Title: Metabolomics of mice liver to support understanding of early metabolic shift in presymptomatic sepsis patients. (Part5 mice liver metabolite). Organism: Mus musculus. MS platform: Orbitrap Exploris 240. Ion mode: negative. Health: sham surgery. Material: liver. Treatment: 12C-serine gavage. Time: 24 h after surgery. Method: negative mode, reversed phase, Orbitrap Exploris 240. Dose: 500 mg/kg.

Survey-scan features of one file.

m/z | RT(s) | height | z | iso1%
331.141 | 383 | 9.5e4 | - | -
364.188 | 383 | 8.6e4 | - | -
408.062 | 383 | 7.2e4 | - | -
771.961 | 384 | 7.4e4 | 2 | 73
808.476 | 384 | 5.5e4 | 2 | 99
138.907 | 384 | 1.3e5 | - | -
274.120 | 384 | 8.3e4 | - | -
270.971 | 384 | 4.1e4 | - | -
261.128 | 385 | 2.4e5 | - | -
313.100 | 385 | 2.2e5 | - | -
149.887 | 385 | 1.4e5 | - | -
340.118 | 385 | 1.4e5 | - | -
315.096 | 385 | 9.2e4 | - | -
300.193 | 385 | 6.8e4 | - | -
619.274 | 385 | 6.3e4 | - | -
366.011 | 385 | 4.7e4 | - | -
372.214 | 385 | 4.3e4 | - | -
336.106 | 385 | 3.7e4 | - | -
784.379 | 386 | 9.3e4 | 2 | 88
832.468 | 386 | 8.0e4 | - | -
537.242 | 386 | 5.2e4 | - | -
385.246 | 386 | 5.0e4 | - | -
134.061 | 386 | 8.2e4 | - | -
303.924 | 386 | 4.9e4 | - | -
158.082 | 387 | 1.5e5 | - | -
356.984 | 387 | 1.2e5 | - | -
438.073 | 387 | 1.2e5 | - | -
428.044 | 387 | 1.0e5 | - | -
407.144 | 387 | 7.3e4 | - | -
393.075 | 387 | 5.8e4 | - | -
383.047 | 387 | 5.3e4 | - | -
367.013 | 388 | 2.5e5 | - | -
377.042 | 388 | 2.4e5 | - | -
444.196 | 388 | 2.0e5 | - | -
331.036 | 388 | 1.3e5 | - | -
268.096 | 388 | 1.3e5 | - | -
332.125 | 388 | 1.3e5 | - | -
213.964 | 388 | 1.2e5 | - | -
369.009 | 388 | 8.8e4 | - | -
321.007 | 388 | 7.8e4 | - | -
314.209 | 388 | 7.0e4 | - | -
418.125 | 388 | 5.5e4 | - | -
348.160 | 388 | 7.5e4 | - | -
388.094 | 389 | 2.3e5 | - | -
378.065 | 389 | 1.5e5 | - | -
357.214 | 389 | 1.2e5 | - | -
243.890 | 389 | 9.1e4 | - | -
332.165 | 389 | 7.5e4 | - | -
269.975 | 389 | 3.8e4 | - | -
504.260 | 390 | 9.2e4 | - | -
829.449 | 390 | 8.3e4 | - | -
375.170 | 390 | 6.8e4 | - | -
375.121 | 390 | 2.6e5 | - | -
582.276 | 390 | 2.3e5 | 1 | 28
385.993 | 390 | 1.3e5 | 1 | 42
398.018 | 390 | 1.2e5 | - | -
523.264 | 390 | 1.2e5 | - | -
531.279 | 390 | 9.8e4 | - | -
754.447 | 390 | 9.0e4 | - | -
271.166 | 390 | 8.6e4 | - | -
329.115 | 390 | 5.4e4 | - | -
626.389 | 391 | 2.8e5 | 1 | 31
499.239 | 391 | 1.5e5 | 1 | 29
307.130 | 391 | 1.3e5 | - | -
318.110 | 391 | 7.3e4 | - | -
421.223 | 391 | 6.9e4 | - | -
448.241 | 391 | 6.4e4 | - | -
476.049 | 391 | 5.1e4 | - | -
377.133 | 392 | 2.6e5 | - | -
363.065 | 392 | 1.7e5 | - | -
388.005 | 392 | 1.6e5 | - | -
331.128 | 392 | 1.4e5 | - | -
353.036 | 392 | 1.2e5 | - | -
389.012 | 392 | 1.2e5 | - | -
365.065 | 392 | 8.6e4 | - | -
399.115 | 392 | 8.5e4 | - | -
390.002 | 392 | 8.4e4 | - | -
431.053 | 392 | 7.9e4 | - | -
544.299 | 392 | 7.1e4 | - | -
391.009 | 392 | 7.0e4 | - | -
362.057 | 392 | 5.5e4 | - | -
421.040 | 392 | 5.2e4 | - | -
508.996 | 392 | 5.0e4 | - | -
478.181 | 392 | 4.5e4 | - | -
390.170 | 392 | 3.9e4 | - | -
489.236 | 392 | 2.1e5 | - | -
358.198 | 392 | 1.7e5 | - | -
709.877 | 392 | 1.0e5 | 2 | 70
440.035 | 392 | 9.7e4 | - | -
430.006 | 392 | 6.5e4 | - | -
598.235 | 392 | 6.0e4 | - | -
866.412 | 392 | 5.5e4 | - | -
867.455 | 392 | 4.7e4 | 2 | 139
671.343 | 392 | 4.6e4 | 2 | 77
137.024 | 392 | 4.3e4 | - | -
520.218 | 392 | 4.2e4 | - | -
419.197 | 393 | 1.1e5 | - | -
485.224 | 393 | 6.9e4 | - | -
535.204 | 393 | 3.9e4 | - | -
343.199 | 394 | 1.7e5 | - | -
385.246 | 394 | 1.5e5 | - | -
780.917 | 394 | 1.5e5 | 2 | 70
152.978 | 394 | 5.1e4 | - | -
710.335 | 394 | 1.2e5 | - | -
330.204 | 394 | 1.1e5 | - | -
642.347 | 394 | 5.6e4 | - | -
659.338 | 394 | 5.4e4 | - | -
779.387 | 394 | 5.2e4 | 2 | 86
316.188 | 395 | 1.3e5 | - | -
599.198 | 395 | 1.1e5 | - | -
514.300 | 395 | 9.7e4 | - | -
431.215 | 395 | 6.2e4 | - | -
531.210 | 395 | 5.9e4 | - | -
521.182 | 395 | 5.2e4 | - | -
334.177 | 395 | 5.1e4 | - | -
586.268 | 396 | 2.5e5 | - | -
357.164 | 396 | 2.4e5 | 1 | 12
634.332 | 396 | 2.4e5 | 2 | 58
368.036 | 396 | 2.3e5 | - | -
576.239 | 396 | 1.9e5 | - | -
343.096 | 396 | 1.9e5 | - | -
333.068 | 396 | 1.6e5 | - | -
311.159 | 396 | 1.5e5 | - | -
370.033 | 396 | 1.2e5 | - | -
369.044 | 396 | 1.1e5 | - | -
342.088 | 396 | 9.6e4 | - | -
411.084 | 396 | 9.0e4 | - | -
931.454 | 396 | 8.2e4 | 1 | 52
345.096 | 396 | 8.2e4 | - | -
401.071 | 396 | 7.3e4 | - | -
371.041 | 396 | 6.8e4 | - | -
489.027 | 396 | 5.6e4 | - | -
456.081 | 396 | 5.3e4 | - | -
359.140 | 396 | 5.0e4 | - | -
279.148 | 396 | 4.7e4 | - | -
384.099 | 396 | 4.5e4 | - | -
392.050 | 396 | 4.2e4 | - | -
376.070 | 396 | 4.2e4 | - | -
300.193 | 396 | 2.6e5 | - | -
414.186 | 396 | 8.7e4 | - | -
379.146 | 396 | 8.6e4 | - | -
286.177 | 396 | 7.8e4 | - | -
370.154 | 396 | 5.2e4 | - | -
458.211 | 396 | 4.5e4 | - | -
335.065 | 396 | 4.3e4 | - | -
380.183 | 396 | 4.2e4 | - | -
332.060 | 396 | 4.2e4 | - | -
366.146 | 397 | 2.7e5 | - | -
644.305 | 397 | 1.6e5 | - | -
371.266 | 397 | 7.9e4 | - | -
480.139 | 397 | 7.4e4 | - | -
501.247 | 397 | 6.3e4 | - | -
448.170 | 397 | 4.5e4 | - | -
493.315 | 398 | 2.4e5 | 1 | 26
399.273 | 398 | 1.1e5 | - | -
754.401 | 398 | 1.0e5 | 2 | 100
680.816 | 398 | 7.9e4 | 2 | 61
333.113 | 398 | 5.6e4 | - | -
783.422 | 398 | 5.1e4 | - | -
348.193 | 398 | 4.6e4 | - | -
94.917 | 398 | 3.7e4 | - | -
192.993 | 398 | 1.4e5 | - | -
259.130 | 398 | 1.2e5 | - | -
525.341 | 398 | 7.5e4 | - | -
857.957 | 398 | 5.5e4 | - | -
326.209 | 399 | 1.9e5 | - | -
334.123 | 399 | 1.6e5 | - | -
421.209 | 399 | 6.4e4 | - | -
485.223 | 399 | 6.1e4 | - | -
411.108 | 399 | 5.9e4 | - | -
440.201 | 399 | 5.9e4 | - | -
865.519 | 399 | 5.7e4 | - | -
920.954 | 399 | 4.8e4 | - | -
604.792 | 399 | 4.2e4 | - | -
897.452 | 400 | 1.4e5 | 2 | 125
430.181 | 400 | 1.3e5 | - | -
328.224 | 400 | 1.3e5 | - | -
350.185 | 400 | 9.5e4 | - | -
360.214 | 400 | 8.9e4 | - | -
428.201 | 400 | 8.8e4 | - | -
314.209 | 400 | 8.6e4 | - | -
371.230 | 400 | 8.5e4 | - | -
159.066 | 400 | 7.8e4 | - | -
575.266 | 400 | 1.5e5 | 2 | 67
344.183 | 400 | 1.1e5 | - | -
443.251 | 400 | 7.6e4 | - | -
445.230 | 400 | 7.5e4 | - | -
392.183 | 400 | 7.4e4 | - | -
456.283 | 400 | 6.5e4 | - | -
558.387 | 400 | 6.4e4 | - | -
429.236 | 400 | 6.2e4 | - | -
241.119 | 400 | 4.5e4 | - | -
368.036 | 401 | 2.5e5 | 1 | 40
343.096 | 401 | 2.4e5 | - | -
311.159 | 401 | 2.1e5 | - | -
885.487 | 401 | 2.0e5 | 1 | 45
342.088 | 401 | 1.3e5 | - | -
333.068 | 401 | 1.2e5 | - | -
386.098 | 401 | 1.2e5 | - | -
379.146 | 401 | 1.1e5 | - | -
